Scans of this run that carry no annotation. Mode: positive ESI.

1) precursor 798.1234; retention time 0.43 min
mz[160.0753]=10000, mz[622.0276]=1964, mz[177.1019]=1768, mz[161.0788]=1277

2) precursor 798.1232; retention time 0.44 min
mz[160.0755]=10000, mz[177.1018]=2047, mz[622.0292]=1809, mz[161.0785]=1506, mz[623.0311]=318

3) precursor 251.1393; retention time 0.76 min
mz[163.0389]=10000, mz[135.0431]=3274, mz[145.0279]=1903, mz[117.0338]=1436, mz[164.0414]=555, mz[89.0396]=450

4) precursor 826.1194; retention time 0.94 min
mz[622.0294]=10000, mz[188.0708]=3311, mz[623.0319]=1439, mz[205.0965]=1261, mz[189.0779]=313

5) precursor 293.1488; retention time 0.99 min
mz[147.0430]=10000, mz[119.0483]=2561, mz[217.0719]=1851, mz[91.0532]=702, mz[148.0479]=430, mz[190.0642]=402

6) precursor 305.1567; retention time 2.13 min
mz[305.1572]=10000, mz[141.0547]=1030, mz[177.0567]=379

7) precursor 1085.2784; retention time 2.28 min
mz[377.0860]=10000, mz[378.0883]=1650, mz[163.0390]=1538, mz[164.0460]=682, mz[356.1069]=530, mz[379.0904]=384, mz[383.1295]=309

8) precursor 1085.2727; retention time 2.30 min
mz[377.0848]=10000, mz[163.0392]=1556, mz[378.0883]=1536, mz[164.0411]=797, mz[383.1353]=717, mz[399.0669]=533

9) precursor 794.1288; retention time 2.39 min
mz[144.0799]=10000, mz[173.1076]=9922, mz[622.0247]=3906, mz[397.0794]=2415, mz[381.1148]=2192, mz[403.1006]=1519, mz[145.0831]=1322, mz[174.1102]=995, mz[623.0344]=936, mz[398.0814]=903, mz[415.0897]=563, mz[404.0956]=517

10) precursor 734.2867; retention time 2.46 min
mz[381.1156]=10000, mz[179.0704]=5757, mz[137.0593]=4617, mz[197.0807]=4321, mz[376.1593]=1941, mz[145.0494]=1227, mz[180.0832]=1085, mz[378.1077]=833, mz[397.0806]=685, mz[198.0838]=493, mz[214.1081]=455, mz[85.0282]=402, mz[377.1647]=393, mz[127.0384]=339

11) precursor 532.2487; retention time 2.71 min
mz[163.0391]=10000, mz[284.1967]=6201, mz[266.1853]=3872, mz[142.0988]=2295, mz[532.2471]=1492, mz[177.0547]=1327, mz[285.1977]=1321, mz[267.1920]=1110, mz[373.1822]=974, mz[195.0656]=735, mz[145.0487]=723, mz[145.0279]=655, mz[222.1093]=615, mz[127.0369]=495, mz[124.0874]=450

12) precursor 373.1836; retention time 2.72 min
mz[373.1849]=10000, mz[137.0606]=2089, mz[203.0544]=917, mz[163.0402]=345, mz[213.0722]=310

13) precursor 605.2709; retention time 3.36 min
mz[337.1077]=10000, mz[355.1194]=3540, mz[305.0813]=3374, mz[338.1102]=2712, mz[325.1062]=2494, mz[201.0546]=2131, mz[137.0607]=1759, mz[306.0854]=762, mz[605.2645]=738, mz[356.1212]=486, mz[127.0353]=476, mz[326.1040]=438, mz[294.1657]=431, mz[277.0902]=324, mz[319.0945]=321, mz[339.1123]=321, mz[202.0557]=314

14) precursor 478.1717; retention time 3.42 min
mz[163.0392]=10000, mz[316.1171]=1496, mz[164.0426]=1051, mz[137.0582]=1012, mz[145.0264]=355, mz[154.0859]=310

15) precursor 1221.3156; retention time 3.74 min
mz[303.0502]=10000, mz[465.1029]=1621, mz[304.0532]=1526, mz[466.1063]=391

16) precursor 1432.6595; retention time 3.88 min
mz[1432.6610]=10000, mz[1372.6436]=703, mz[1373.6442]=560, mz[1430.6434]=369, mz[1374.6481]=240, mz[1090.5413]=234, mz[1030.5203]=218, mz[1091.5343]=132, mz[145.0491]=129, mz[814.4429]=121, mz[1375.6498]=121, mz[472.3407]=114, mz[163.0578]=110, mz[1031.5308]=99, mz[325.1075]=97, mz[412.3280]=96, mz[1048.5282]=92, mz[255.2133]=78

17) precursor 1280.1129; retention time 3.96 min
mz[1270.6079]=10000, mz[1271.6116]=6704, mz[1272.6138]=2778, mz[1210.5868]=2040, mz[1211.5890]=1255, mz[1273.6174]=858, mz[1212.5930]=527, mz[1090.5439]=383, mz[1030.5227]=340

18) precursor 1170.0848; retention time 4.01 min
mz[1050.5481]=10000, mz[1051.5514]=5317, mz[1032.5375]=5098, mz[1033.5382]=2959, mz[1052.5533]=1903, mz[432.3487]=1404, mz[273.2213]=1188, mz[1034.5386]=1063, mz[163.0595]=947, mz[255.2104]=810, mz[414.3377]=679, mz[145.0493]=633, mz[295.1024]=608, mz[1053.5568]=572, mz[325.1129]=530, mz[594.3994]=507, mz[435.2737]=430, mz[433.3496]=430

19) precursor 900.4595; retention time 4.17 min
mz[900.4602]=10000, mz[840.4390]=5615, mz[841.4396]=3096, mz[574.3771]=1759, mz[634.3991]=1592, mz[897.4656]=1166, mz[163.0614]=988, mz[842.4431]=872, mz[896.4735]=831, mz[592.3781]=801, mz[255.2097]=730, mz[797.4519]=689, mz[545.3458]=684, mz[575.3783]=649, mz[417.3354]=629, mz[796.4494]=608, mz[435.2733]=603, mz[163.0387]=507

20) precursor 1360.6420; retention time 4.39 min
mz[415.3208]=10000, mz[577.3738]=6421, mz[417.3362]=5059, mz[416.3243]=2490, mz[579.3887]=2474, mz[578.3773]=2047, mz[325.1124]=1528, mz[163.0601]=1412, mz[1033.5208]=1384, mz[295.1029]=1265, mz[418.3403]=1207, mz[273.2208]=1052, mz[145.0494]=944, mz[399.3259]=866, mz[1034.5287]=828, mz[580.3928]=773, mz[413.3055]=726, mz[739.4238]=539

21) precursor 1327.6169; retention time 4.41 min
mz[415.3211]=10000, mz[417.3358]=6714, mz[416.3243]=2705, mz[579.3884]=2460, mz[418.3390]=1718, mz[577.3729]=1624, mz[295.1027]=1561, mz[163.0597]=1434, mz[325.1126]=1043, mz[145.0491]=775, mz[399.3247]=775, mz[580.3913]=728, mz[397.3099]=673, mz[709.4174]=585, mz[578.3779]=580, mz[259.0805]=571, mz[181.1224]=512, mz[133.0487]=397

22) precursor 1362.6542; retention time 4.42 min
mz[415.3210]=10000, mz[417.3363]=7822, mz[577.3742]=6226, mz[579.3887]=3481, mz[416.3236]=2812, mz[295.1015]=2463, mz[578.3760]=2344, mz[163.0597]=1987, mz[418.3409]=1836, mz[325.1125]=1740, mz[1033.5223]=1393, mz[580.3947]=1030, mz[145.0486]=858, mz[399.3256]=822, mz[1034.5260]=797, mz[419.3478]=713, mz[397.3110]=654, mz[401.3395]=645

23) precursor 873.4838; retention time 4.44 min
mz[579.3893]=10000, mz[580.3920]=3787, mz[577.3744]=2944, mz[417.3373]=1509, mz[215.1776]=1418, mz[578.3765]=1230, mz[169.1233]=808, mz[399.3277]=792, mz[561.3801]=655, mz[581.3956]=636, mz[381.3149]=488, mz[411.2944]=476, mz[415.3195]=459, mz[435.2742]=424, mz[145.0502]=410, mz[233.1870]=394, mz[109.1003]=380, mz[125.0932]=378

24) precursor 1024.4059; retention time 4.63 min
mz[136.0757]=10000, mz[240.0984]=8682, mz[175.1082]=4500, mz[163.0400]=3167, mz[155.0809]=3123, mz[212.1022]=2908, mz[403.1632]=2852, mz[518.1868]=2808, mz[358.1391]=2321, mz[137.0793]=2263, mz[129.0670]=2250, mz[375.1743]=1991, mz[120.0832]=1963, mz[70.0660]=1661, mz[169.1327]=1604, mz[251.1030]=1604, mz[261.1226]=1576, mz[233.1285]=1490

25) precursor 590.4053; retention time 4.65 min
mz[590.4060]=10000, mz[572.3980]=853, mz[253.1982]=518, mz[255.2093]=481, mz[573.3932]=414, mz[140.1448]=289, mz[128.1080]=239, mz[135.1128]=226, mz[588.3553]=213, mz[574.4113]=206, mz[127.0369]=200

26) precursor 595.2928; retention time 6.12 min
mz[335.2589]=10000, mz[336.2621]=3853, mz[184.0722]=1267, mz[135.1152]=721, mz[107.0880]=513

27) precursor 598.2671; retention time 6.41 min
mz[337.2745]=10000, mz[481.2348]=2222, mz[338.2767]=2128, mz[146.9815]=2107, mz[540.3046]=1733, mz[335.2615]=1342, mz[541.3089]=626, mz[95.0852]=483, mz[263.2341]=443, mz[482.2393]=395, mz[109.1005]=370, mz[339.2764]=349, mz[245.2257]=340

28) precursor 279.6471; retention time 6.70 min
mz[184.0733]=10000, mz[124.9993]=8374, mz[240.0999]=2524, mz[216.9770]=2375, mz[154.9407]=2283, mz[198.9666]=2097, mz[172.9518]=1880, mz[136.9326]=1787, mz[104.1088]=1781, mz[180.9584]=1774, mz[181.0240]=1737, mz[190.9613]=1656, mz[162.9474]=1650, mz[98.9830]=1409, mz[112.9901]=1359, mz[131.0014]=1340, mz[118.9222]=1315, mz[86.0981]=1254

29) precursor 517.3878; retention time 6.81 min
mz[184.0733]=10000, mz[104.1072]=1931, mz[124.9993]=793, mz[86.0960]=431, mz[185.0762]=410, mz[502.3308]=394, mz[337.2747]=331, mz[517.3868]=312

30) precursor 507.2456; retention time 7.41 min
mz[507.2457]=10000, mz[170.9792]=5078, mz[461.2062]=1963, mz[124.9362]=1625, mz[227.0051]=1165, mz[325.2137]=618, mz[505.3191]=441, mz[245.0187]=341, mz[479.2172]=283

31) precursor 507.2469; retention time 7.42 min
mz[507.2469]=10000, mz[170.9790]=4790, mz[124.9367]=1865, mz[227.0056]=1823, mz[461.2053]=1422, mz[325.2123]=861, mz[505.3132]=477, mz[205.0225]=292, mz[479.2175]=292

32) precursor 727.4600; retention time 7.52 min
mz[727.4604]=10000, mz[507.2507]=657, mz[148.9969]=473, mz[601.5034]=468

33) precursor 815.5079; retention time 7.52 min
mz[815.5099]=10000, mz[507.2478]=374

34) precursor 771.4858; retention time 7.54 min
mz[771.4878]=10000, mz[195.0049]=480, mz[304.2707]=182, mz[292.2356]=159

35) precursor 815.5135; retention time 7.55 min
mz[815.5123]=10000, mz[133.0856]=172

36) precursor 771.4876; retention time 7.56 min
mz[771.4879]=10000, mz[195.0005]=151, mz[768.5388]=137, mz[247.2032]=82

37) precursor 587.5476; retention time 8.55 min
mz[587.5473]=10000, mz[465.3746]=616, mz[148.9978]=459

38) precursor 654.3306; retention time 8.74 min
mz[581.2444]=10000, mz[637.3051]=8823, mz[638.3093]=4441, mz[582.2500]=3875, mz[525.1838]=2546, mz[393.0875]=2085, mz[337.0252]=969, mz[526.1854]=743, mz[639.3066]=637, mz[583.2420]=443

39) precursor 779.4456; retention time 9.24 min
mz[653.4400]=10000, mz[779.4464]=10000, mz[654.4413]=5874, mz[184.0734]=4668, mz[146.9817]=1676, mz[655.4385]=1130, mz[597.4895]=1041, mz[373.2016]=1011, mz[721.4742]=939, mz[499.2030]=898, mz[776.5641]=725, mz[777.5693]=707, mz[671.4442]=648, mz[650.5089]=565, mz[277.1834]=547, mz[148.9957]=523, mz[317.1702]=470

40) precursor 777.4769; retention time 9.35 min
mz[777.4741]=10000, mz[347.0944]=997, mz[775.5157]=700, mz[184.0711]=626, mz[721.4758]=547, mz[653.4388]=520, mz[649.4313]=352, mz[148.9969]=332, mz[203.0568]=321, mz[649.5273]=321, mz[331.1002]=301

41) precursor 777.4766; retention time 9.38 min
mz[777.4766]=10000, mz[347.0953]=1731, mz[148.9974]=1381, mz[146.9807]=1145, mz[775.5262]=864, mz[184.0717]=808, mz[597.4844]=776, mz[349.1111]=688, mz[774.9986]=596, mz[575.5032]=559, mz[203.0508]=485, mz[331.0977]=425, mz[721.4644]=425, mz[465.2444]=392, mz[649.5213]=383, mz[653.4404]=374

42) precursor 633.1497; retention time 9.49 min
mz[633.1501]=10000, mz[357.0670]=1345, mz[355.0700]=860, mz[301.0618]=748, mz[299.0622]=646, mz[361.0262]=547, mz[223.0639]=509, mz[356.0722]=485, mz[225.0423]=479, mz[285.0082]=407, mz[287.0060]=297, mz[358.0684]=289, mz[227.0374]=268, mz[359.0274]=262, mz[302.0557]=257, mz[225.0686]=233, mz[300.0581]=225, mz[224.0641]=220

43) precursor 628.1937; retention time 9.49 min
mz[355.0704]=10000, mz[299.0622]=5645, mz[223.0635]=4856, mz[356.0698]=4263, mz[285.0104]=4163, mz[357.0677]=2542, mz[225.0460]=2532, mz[359.0280]=2406, mz[371.1030]=1948, mz[224.0654]=1472, mz[149.0442]=1131, mz[300.0625]=1126, mz[281.0512]=1033, mz[361.0319]=934, mz[167.0538]=809, mz[301.0580]=809, mz[341.0162]=799, mz[360.0298]=799

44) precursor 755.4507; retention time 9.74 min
mz[184.0727]=10000, mz[629.4381]=8633, mz[755.4480]=5415, mz[630.4387]=2966, mz[627.5353]=1348, mz[628.5319]=644, mz[263.2369]=524, mz[148.9965]=509, mz[647.4447]=389

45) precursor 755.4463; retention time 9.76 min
mz[184.0722]=10000, mz[629.4362]=6035, mz[755.4478]=4919, mz[630.4462]=2522, mz[627.5349]=1171, mz[185.0760]=809, mz[335.1827]=580, mz[631.4468]=561, mz[261.2245]=484, mz[313.2721]=476, mz[148.9971]=406, mz[752.5155]=384, mz[573.4896]=369, mz[335.2635]=340, mz[628.5500]=329, mz[317.1651]=310

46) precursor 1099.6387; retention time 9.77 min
mz[1099.6384]=10000

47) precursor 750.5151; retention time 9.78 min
mz[148.9970]=10000, mz[747.4878]=5176, mz[623.5007]=4106, mz[621.4833]=3174, mz[629.4399]=3049, mz[577.5227]=2852, mz[748.5001]=2561, mz[601.5184]=1941, mz[335.2600]=1782, mz[622.4925]=1624, mz[750.5125]=1492, mz[311.2552]=1453, mz[624.5067]=1445, mz[599.4960]=1241, mz[467.2552]=1135, mz[604.5316]=905, mz[627.5362]=884, mz[263.2368]=858

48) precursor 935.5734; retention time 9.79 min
mz[935.5671]=10000, mz[657.3410]=932, mz[745.4824]=518

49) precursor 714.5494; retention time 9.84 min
mz[262.2513]=10000, mz[263.2556]=2367, mz[516.4754]=2341, mz[534.4841]=1942, mz[575.5056]=1808, mz[250.2515]=1400, mz[535.4966]=1288, mz[517.4854]=1204, mz[280.2607]=1150, mz[712.9698]=1146, mz[712.4637]=1125, mz[272.2575]=946, mz[696.5356]=667, mz[518.4974]=579, mz[697.5437]=579, mz[504.4756]=554, mz[601.4473]=512, mz[281.2617]=467

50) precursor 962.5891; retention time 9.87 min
mz[962.5895]=10000, mz[683.3618]=656, mz[681.3473]=529, mz[682.3520]=197, mz[684.3665]=188, mz[736.5302]=169, mz[799.5283]=132

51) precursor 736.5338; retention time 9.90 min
mz[736.5337]=10000, mz[482.3089]=66

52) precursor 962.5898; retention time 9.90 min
mz[962.5901]=10000, mz[736.5324]=1087, mz[681.3455]=848, mz[683.3638]=826, mz[737.5391]=459, mz[799.5338]=277, mz[682.3468]=208, mz[684.3671]=163, mz[337.2736]=110

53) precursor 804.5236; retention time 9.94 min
mz[736.5359]=10000, mz[737.5392]=4956, mz[745.4753]=1360, mz[738.5406]=901, mz[746.4929]=423, mz[739.5399]=392, mz[758.5193]=364, mz[146.9825]=310

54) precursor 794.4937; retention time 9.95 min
mz[736.5335]=10000, mz[737.5394]=4631, mz[738.5379]=1002, mz[333.2788]=589, mz[669.5457]=411, mz[389.3064]=311

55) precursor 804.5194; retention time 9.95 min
mz[736.5343]=10000, mz[737.5355]=4675, mz[738.5377]=1154, mz[745.4781]=771, mz[758.5172]=541, mz[759.5184]=375, mz[746.4796]=304

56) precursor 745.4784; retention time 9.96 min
mz[745.4752]=10000, mz[148.9975]=4163, mz[195.0016]=2981, mz[621.4853]=2849, mz[742.4981]=2473, mz[623.5000]=2296, mz[743.4640]=2250, mz[599.5037]=1930, mz[742.9971]=1816, mz[601.5173]=1548, mz[551.5031]=1296, mz[489.2445]=977, mz[301.2145]=971, mz[600.5045]=965, mz[467.2556]=845, mz[741.9819]=839, mz[602.5117]=640, mz[622.4980]=634

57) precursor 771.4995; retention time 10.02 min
mz[771.5029]=10000, mz[195.0024]=4033, mz[184.0721]=3145, mz[769.4774]=2673, mz[325.2111]=867, mz[649.4485]=839, mz[467.2567]=833, mz[577.5107]=650, mz[768.4818]=639, mz[649.5199]=628, mz[493.2633]=622, mz[148.9974]=544, mz[629.5514]=478, mz[489.2364]=439, mz[578.5206]=439

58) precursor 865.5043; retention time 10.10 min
mz[797.5186]=10000, mz[798.5224]=4917, mz[799.5250]=1699, mz[519.2940]=1058, mz[819.5035]=438, mz[559.2830]=426, mz[520.2944]=313

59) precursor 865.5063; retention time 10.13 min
mz[797.5176]=10000, mz[798.5191]=5308, mz[799.5243]=1266, mz[519.2942]=1055, mz[800.5273]=449, mz[559.2879]=359, mz[520.2983]=341

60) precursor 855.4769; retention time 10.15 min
mz[797.5186]=10000, mz[798.5233]=5464, mz[799.5218]=1547, mz[519.2984]=1067, mz[800.5331]=578, mz[184.0722]=404, mz[853.5919]=369

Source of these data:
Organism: Solanum lycopersicum
Acquired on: maXis
Study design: Tomato samples from different sources (grocery store, farmer's market, home garden), product types (fresh, canned, sundried) and ripening days were profiled by untargeted LC-MS/MS for a food metabolomics class. The design allows comparison of storage time and product type.
Time: day 4
Extract: ethanol-water (19:1)
Setting: Grocery Store
Strain: cherry tomato
Material: tomato fruit
Organic: yes
Method: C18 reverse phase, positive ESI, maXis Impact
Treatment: fresh
Project: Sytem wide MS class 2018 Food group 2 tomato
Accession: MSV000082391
